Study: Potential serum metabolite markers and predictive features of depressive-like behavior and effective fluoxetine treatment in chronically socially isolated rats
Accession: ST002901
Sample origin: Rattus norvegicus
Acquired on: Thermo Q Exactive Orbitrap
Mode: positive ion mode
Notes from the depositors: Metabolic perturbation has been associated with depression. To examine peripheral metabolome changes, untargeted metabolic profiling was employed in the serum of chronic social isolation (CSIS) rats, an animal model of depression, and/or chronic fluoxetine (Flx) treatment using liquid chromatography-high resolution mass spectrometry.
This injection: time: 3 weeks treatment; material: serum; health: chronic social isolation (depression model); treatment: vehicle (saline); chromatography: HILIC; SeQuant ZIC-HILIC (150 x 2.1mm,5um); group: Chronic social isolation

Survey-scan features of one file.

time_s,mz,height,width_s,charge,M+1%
404,321.1260,1.6e5,16,-,-
404,88.1118,1.6e5,19,-,-
404,141.1020,1.5e5,23,-,-
404,169.0224,5.2e4,33,-,-
407,457.1836,1.4e6,16,-,-
407,218.1133,7.5e5,16,-,-
407,286.2004,5.5e5,13,-,-
407,216.1591,5.1e5,16,-,-
407,201.0868,4.6e5,13,-,-
407,159.0762,4.3e5,13,-,-
407,101.0708,3.5e5,79,-,-
407,390.3357,1.2e5,32,-,-
407,76.0392,5.4e4,89,-,-
407,224.0748,3.3e4,13,-,-
410,776.5566,7.4e5,10,-,-
410,806.6019,3.5e5,10,-,-
410,804.5877,3.5e5,10,-,-
410,274.2006,2.8e5,20,-,-
413,752.5562,1.4e6,17,1,47
413,750.5406,1.3e6,13,1,47
413,302.3046,1.0e6,13,-,-
413,780.5874,6.1e5,17,1,52
413,748.5255,4.5e5,13,-,-
413,778.5711,4.2e5,13,1,42
417,627.5330,1.4e6,17,1,43
417,724.5258,1.1e6,13,-,-
417,533.3242,8.8e5,10,-,-
417,887.5612,6.5e5,17,1,45
417,262.1278,5.2e5,13,-,-
417,242.0852,4.4e5,13,-,-
417,83.0517,2.2e5,43,-,-
417,286.1522,2.1e5,10,-,-
417,83.0402,1.4e5,30,-,-
417,240.1212,7.2e4,20,-,-
417,822.5974,5.4e4,26,-,-
420,768.5511,1.6e6,13,1,50
420,876.5566,1.4e6,13,1,47
420,740.5204,8.0e5,17,1,45
420,242.0701,6.0e5,20,-,-
420,599.5017,5.7e5,13,1,39
420,766.5353,3.5e5,36,1,47
420,156.0806,2.4e5,13,-,-
420,859.5299,2.3e5,20,1,40
420,218.0365,1.6e5,39,-,-
420,272.1848,1.5e5,20,-,-
420,61.0479,9.9e4,93,-,-
420,369.3509,9.8e4,30,-,-
420,579.1714,8.3e4,17,-,-
420,83.0760,7.4e4,79,-,-
420,729.5583,7.2e4,13,-,-
420,216.1228,6.8e4,36,-,-
420,61.0411,6.5e4,20,-,-
424,207.0568,1.2e6,26,1,14
424,179.0618,4.6e5,17,-,-
424,754.5692,3.8e5,23,1,43
424,225.0674,2.6e5,13,-,-
424,782.6015,2.3e5,17,1,59
424,726.5383,2.2e5,17,-,-
424,181.0589,1.3e5,20,-,-
424,810.6342,7.8e4,20,-,-
424,189.0462,7.2e4,59,-,-
427,716.5208,1.6e6,10,1,47
427,340.1018,1.3e6,20,1,16
427,852.5572,8.8e5,17,1,54
427,885.5463,7.9e5,17,1,52
427,880.5883,5.6e5,20,1,46
427,575.5022,4.4e5,17,1,41
427,742.5350,4.1e5,13,1,49
427,857.5146,3.8e5,13,1,44
427,83.0684,3.3e5,17,-,-
427,625.5171,3.0e5,23,1,41
427,603.5336,2.9e5,17,1,57
427,796.5826,2.7e5,13,1,31
427,835.5306,2.3e5,13,-,-
427,83.0524,2.0e5,33,-,-
427,601.5178,1.6e5,20,1,45
427,794.5664,1.4e5,23,1,38
427,792.5512,1.3e5,23,-,-
427,863.5614,1.1e5,17,-,-
427,738.5050,9.0e4,17,-,-
427,164.0702,8.0e4,23,-,-
430,275.1746,1.6e6,13,1,17
430,84.0806,1.2e6,33,-,-
430,192.1591,1.1e6,13,1,10
430,74.0600,1.1e6,10,-,-
430,444.3677,5.8e5,13,-,-
430,160.1330,5.0e5,13,-,-
430,442.3518,4.1e5,13,-,-
430,764.5202,3.4e5,20,1,45
430,258.1693,2.8e5,13,-,-
430,730.5716,2.3e5,13,-,-
430,704.5568,2.1e5,10,-,-
430,248.1234,1.9e5,10,-,-
430,568.2012,1.5e5,16,-,-
430,702.5413,1.4e5,13,-,-
430,100.1119,1.3e5,23,-,-
430,160.0754,1.2e5,16,-,-
430,577.5182,1.0e5,13,-,-
430,597.4866,8.0e4,13,-,-
430,784.5452,7.9e4,13,-,-
430,861.5438,7.7e4,20,1,76
430,75.0997,6.1e4,20,-,-
430,237.1592,4.3e4,13,-,-
433,279.1696,1.8e6,13,-,-
433,120.0806,6.6e5,20,-,-
433,294.1692,4.0e5,13,-,-
433,247.1674,3.6e5,10,-,-
433,416.3361,3.5e5,16,-,-
433,414.3208,1.6e5,13,-,-
433,87.0914,1.5e5,13,-,-
433,292.1570,1.3e5,13,-,-
433,146.1173,1.3e5,16,-,-
433,772.5813,1.1e5,16,-,-
433,465.2041,9.8e4,17,-,-
433,714.5040,6.6e4,13,-,-
437,202.1434,3.9e5,16,-,-
437,168.1380,2.4e5,20,-,-
437,386.2891,2.2e5,13,-,-
437,883.5305,1.7e5,20,1,69
437,192.0685,1.4e5,13,-,-
437,85.0270,1.0e5,23,-,-
437,199.0629,8.2e4,16,-,-
437,147.9835,2.8e4,23,-,-
440,110.0199,9.3e5,43,-,-
440,266.1380,8.8e5,13,-,-
440,99.0803,6.9e5,13,-,-
440,128.1068,3.5e5,16,-,-
440,318.1243,3.0e5,16,-,-
440,70.0651,2.1e5,36,-,-
440,181.9880,1.6e5,36,-,-
440,771.5700,1.2e5,10,-,-
440,692.5205,1.2e5,13,-,-
440,170.0809,1.2e5,20,-,-
440,172.1328,1.1e5,29,-,-
440,124.0755,1.1e5,36,-,-
440,294.0996,9.9e4,16,-,-
440,330.2268,7.3e4,33,-,-
440,138.0912,7.0e4,56,-,-
440,230.2473,6.3e4,29,-,-
440,178.1224,5.9e4,56,-,-
440,518.3161,5.2e4,26,-,-
440,137.9982,4.8e4,43,-,-
440,172.9562,4.0e4,16,-,-
440,71.0127,3.8e4,36,-,-
440,131.1622,3.6e4,79,-,-
443,244.1538,1.5e6,13,-,-
443,280.1536,1.3e6,10,-,-
443,267.1447,7.3e5,13,-,-
443,364.1382,6.2e5,13,-,-
443,88.0756,3.7e5,52,-,-
443,186.1485,2.6e5,16,-,-
443,174.1123,2.1e5,13,-,-
443,358.2578,2.1e5,10,-,-
443,328.2108,2.1e5,13,-,-
443,346.2583,1.9e5,13,-,-
443,256.1089,1.7e5,20,-,-
443,146.0598,1.2e5,29,-,-
443,228.1954,1.1e5,66,-,-
443,202.0893,1.1e5,26,-,-
443,206.0842,9.1e4,16,-,-
443,201.9908,6.2e4,26,-,-
443,167.1177,6.1e4,20,-,-
443,213.9825,5.9e4,20,-,-
443,183.9884,5.1e4,63,-,-
443,157.0057,4.8e4,59,-,-
443,103.9551,4.2e4,23,-,-
447,224.0947,1.2e6,13,-,-
447,316.2110,7.0e5,13,-,-
447,360.2734,1.8e5,13,-,-
447,174.1486,1.8e5,16,-,-
447,154.0860,6.6e4,33,-,-
447,60.0806,4.2e4,16,-,-
447,153.9931,3.7e4,33,-,-
450,812.5416,9.8e5,13,1,47
450,233.1515,9.6e5,13,-,-
450,118.1224,6.2e5,16,-,-
450,173.0807,6.2e5,10,-,-
450,144.1017,5.0e5,16,-,-
450,85.0279,4.9e5,16,-,-
450,162.1121,3.5e5,16,-,-
450,71.0485,1.7e5,16,-,-
450,83.0804,1.3e5,56,-,-
450,126.0217,1.2e5,16,-,-
450,540.3288,1.0e5,26,2,64
450,141.9581,7.8e4,56,-,-
450,109.0758,7.8e4,23,-,-
450,223.9880,6.8e4,36,-,-
450,137.9872,6.2e4,30,-,-
450,840.5696,4.7e4,16,-,-
450,500.2761,3.2e4,13,-,-
453,476.2760,1.7e6,20,1,27
453,459.2496,1.5e6,20,1,27
453,232.1447,1.5e6,13,-,-
453,335.0210,1.2e6,13,1,14
453,414.9778,1.1e6,13,1,18
453,83.0628,1.1e6,26,-,-
453,356.2422,9.0e5,10,-,-
453,255.0646,4.7e5,13,-,-
453,99.0915,3.8e5,13,-,-
453,441.2390,3.7e5,20,1,34
453,432.0044,3.6e5,13,-,-
453,258.1342,2.4e5,33,-,-
453,287.2360,2.2e5,20,-,-
453,134.1173,2.1e5,13,-,-
453,153.1020,1.2e5,23,-,-
453,109.0222,1.2e5,49,-,-
453,180.9894,8.1e4,30,-,-
453,481.2317,8.0e4,13,-,-
453,112.0755,7.0e4,56,-,-
453,169.9770,5.2e4,39,-,-
453,338.3409,4.2e4,30,-,-
453,101.0725,3.9e4,20,-,-
456,102.0912,1.1e6,20,1,5
456,184.1329,3.6e5,13,-,-
456,332.2433,3.6e5,13,-,-
456,356.1331,2.6e5,13,-,-
456,158.1529,2.2e5,13,-,-
456,261.1590,1.9e5,13,-,-
456,83.0687,1.8e5,33,-,-
456,125.0707,1.4e5,56,-,-
456,788.5402,1.3e5,13,-,-
456,140.0105,1.3e5,20,-,-
456,169.0968,1.3e5,13,-,-
456,437.2658,1.1e5,16,-,-
456,180.1016,1.1e5,56,-,-
456,790.5550,9.6e4,16,-,-
456,121.0646,5.7e4,26,-,-
456,590.3432,4.8e4,16,-,-
456,98.0963,3.5e4,33,-,-
460,118.0860,1.5e6,69,1,6
460,83.0577,1.4e6,30,1,5
460,84.0806,1.2e6,36,-,-
460,74.0963,1.2e6,30,-,-
460,452.2761,9.0e5,16,1,19
460,435.2496,7.5e5,20,1,28
460,417.2389,4.4e5,20,1,24
460,200.1278,3.8e5,13,-,-
460,337.2727,3.5e5,20,-,-
460,156.0652,3.2e5,29,-,-
460,123.0853,3.1e5,66,-,-
460,190.1434,2.4e5,13,-,-
460,114.0912,2.1e5,66,-,-
460,171.1489,1.8e5,69,-,-
460,195.1225,1.8e5,62,-,-
460,428.2761,1.7e5,13,-,-
460,150.0548,1.6e5,23,-,-
460,194.1172,1.6e5,49,-,-
460,302.1953,1.6e5,16,-,-
460,113.0537,1.5e5,20,-,-
460,226.1070,1.2e5,20,-,-
460,562.3424,1.2e5,20,-,-
460,210.1121,1.2e5,23,-,-
460,220.0997,1.1e5,23,-,-
460,223.1067,1.1e5,23,-,-
460,180.0651,9.9e4,13,-,-
460,113.0708,9.4e4,10,-,-
460,98.9840,8.7e4,46,-,-
460,129.1020,8.0e4,62,-,-
460,114.0548,7.2e4,29,-,-
460,419.2551,7.0e4,13,-,-
460,263.2364,6.9e4,20,-,-
460,371.1435,6.4e4,13,-,-
460,133.0316,6.0e4,59,-,-
460,369.3520,6.0e4,16,-,-
460,117.0738,5.4e4,29,-,-
460,130.0610,5.4e4,23,-,-
460,257.1125,5.3e4,13,-,-
460,76.0393,5.1e4,33,-,-
460,456.3068,4.2e4,13,-,-
463,222.0968,1.5e6,13,-,-
463,186.0757,1.2e6,13,-,-
463,110.0199,1.1e6,46,-,-
463,138.0547,8.5e5,13,-,-
463,123.0551,8.1e5,56,1,7
463,128.0704,7.2e5,13,-,-
463,144.0653,7.1e5,13,-,-
463,88.0391,5.8e5,52,-,-
463,156.1016,5.1e5,13,-,-
463,311.1594,4.5e5,13,-,-
463,362.2164,3.5e5,13,-,-
463,101.0789,3.4e5,128,-,-
463,393.2389,2.4e5,16,-,-
463,168.0652,2.2e5,16,-,-
463,122.0268,2.2e5,62,-,-
463,259.9297,2.1e5,16,-,-
463,257.9317,2.1e5,13,-,-
463,127.0864,2.1e5,30,-,-
463,330.2267,1.8e5,13,-,-
463,141.1132,1.6e5,56,-,-
463,94.0650,1.3e5,13,-,-
463,124.0392,1.3e5,112,-,-
463,142.0861,1.1e5,26,-,-
463,256.2992,1.1e5,66,-,-
463,152.0704,1.0e5,23,-,-
463,216.9054,1.0e5,13,-,-
463,218.9033,9.5e4,13,-,-
463,163.0862,9.2e4,10,-,-
463,457.2332,9.1e4,16,-,-
463,430.3755,8.0e4,49,-,-
463,153.0656,7.9e4,36,-,-
463,60.0558,7.7e4,49,-,-
463,111.0551,6.5e4,62,-,-
463,239.1483,5.4e4,20,-,-
463,136.0755,4.9e4,53,-,-
463,103.0541,4.9e4,26,-,-
463,195.1126,4.5e4,20,-,-
463,165.1019,4.4e4,39,-,-
463,371.3704,4.1e4,13,-,-
466,256.1173,5.9e5,13,-,-
466,73.0760,4.2e5,20,-,-
466,141.1020,2.4e5,16,-,-
466,264.1259,1.8e5,13,-,-
469,181.1081,1.6e6,13,-,-
469,490.3283,9.4e5,10,-,-
469,399.3572,8.1e5,16,-,-
469,130.0861,5.1e5,46,-,-
469,188.1278,3.7e5,13,-,-
469,276.0166,2.9e5,20,-,-
469,158.1173,2.8e5,16,-,-
469,201.0867,1.2e5,23,-,-
473,367.1491,1.3e6,13,1,18
473,304.2111,1.0e6,10,-,-
473,281.1853,7.3e5,10,-,-
473,283.1104,6.7e5,10,-,-
473,102.1276,3.6e5,62,-,-
473,154.9899,3.4e5,69,-,-
473,157.1333,2.9e5,16,-,-
473,361.2725,2.8e5,20,-,-
473,180.0216,1.7e5,106,-,-
473,196.0164,1.6e5,66,-,-
473,131.5333,1.5e5,66,-,-
473,83.0400,1.3e5,33,-,-
473,184.9852,1.1e5,69,-,-
473,230.1380,1.1e5,20,-,-
476,526.2917,1.3e6,13,1,30
476,186.0581,1.3e6,13,-,-
476,166.0860,1.2e6,43,-,-
476,341.3041,1.2e6,20,-,-
476,102.0660,1.1e6,36,-,-
476,528.3079,1.0e6,13,1,26
476,530.3235,5.1e5,13,-,-
476,143.1177,3.4e5,13,-,-
476,339.2886,2.3e5,16,1,26
476,129.1384,2.1e5,26,-,-
476,130.5331,1.7e5,59,-,-
476,181.0141,1.2e5,33,-,-
476,132.0554,1.1e5,115,-,-
476,85.0840,9.8e4,98,-,-
476,111.0201,9.4e4,50,-,-
476,132.5310,6.5e4,39,-,-
476,278.0936,6.4e4,30,-,-
476,125.1071,6.1e4,56,-,-
476,124.0867,5.3e4,36,-,-
476,182.0091,4.3e4,23,-,-
476,156.0718,4.1e4,43,-,-
479,85.0282,1.4e6,13,-,-
479,219.1361,1.1e6,13,-,-
479,144.1017,1.1e6,13,-,-
479,159.0649,6.0e5,13,-,-
479,508.3392,5.5e5,16,-,-
479,240.2314,5.4e5,13,-,-
479,506.3238,5.3e5,13,-,-
479,211.1184,5.3e5,13,-,-
479,496.3388,4.6e5,13,-,-
479,504.3071,3.8e5,13,1,39
479,638.3284,3.7e5,10,-,-
479,621.3013,3.6e5,13,-,-
479,126.0548,2.8e5,13,-,-
479,510.3548,2.8e5,13,-,-
479,267.1697,2.6e5,13,-,-
479,162.0547,2.5e5,16,-,-
479,196.0967,2.0e5,16,-,-
479,566.4360,1.5e5,13,-,-
479,161.1301,7.3e4,13,-,-
483,601.3334,1.7e6,13,1,32
483,84.0572,1.4e6,49,-,-
483,583.3230,1.4e6,13,1,37
483,313.2728,1.0e6,16,-,-
483,618.3596,4.7e5,13,1,31
483,138.0547,3.2e5,17,-,-
483,100.1117,2.2e5,20,-,-
483,262.1645,8.6e4,16,-,-
483,139.0864,6.8e4,23,-,-
483,318.1903,5.9e4,13,-,-
486,452.2762,1.8e6,10,1,26
486,146.1173,1.6e6,13,-,-
486,83.0576,1.2e6,86,-,-
486,573.3020,6.5e5,10,-,-
486,328.2109,4.9e5,20,-,-
486,171.1125,4.4e5,13,-,-
486,110.0599,3.6e5,13,-,-
486,83.0518,2.9e5,46,-,-
486,436.2807,2.7e5,16,-,-
486,83.0682,2.5e5,13,-,-
486,224.0113,2.4e5,43,-,-
486,218.1024,2.0e5,16,-,-
486,85.0759,1.9e5,20,-,-
486,288.1798,1.2e5,17,-,-
486,141.9831,6.2e4,66,-,-
486,106.0524,5.3e4,238,-,-
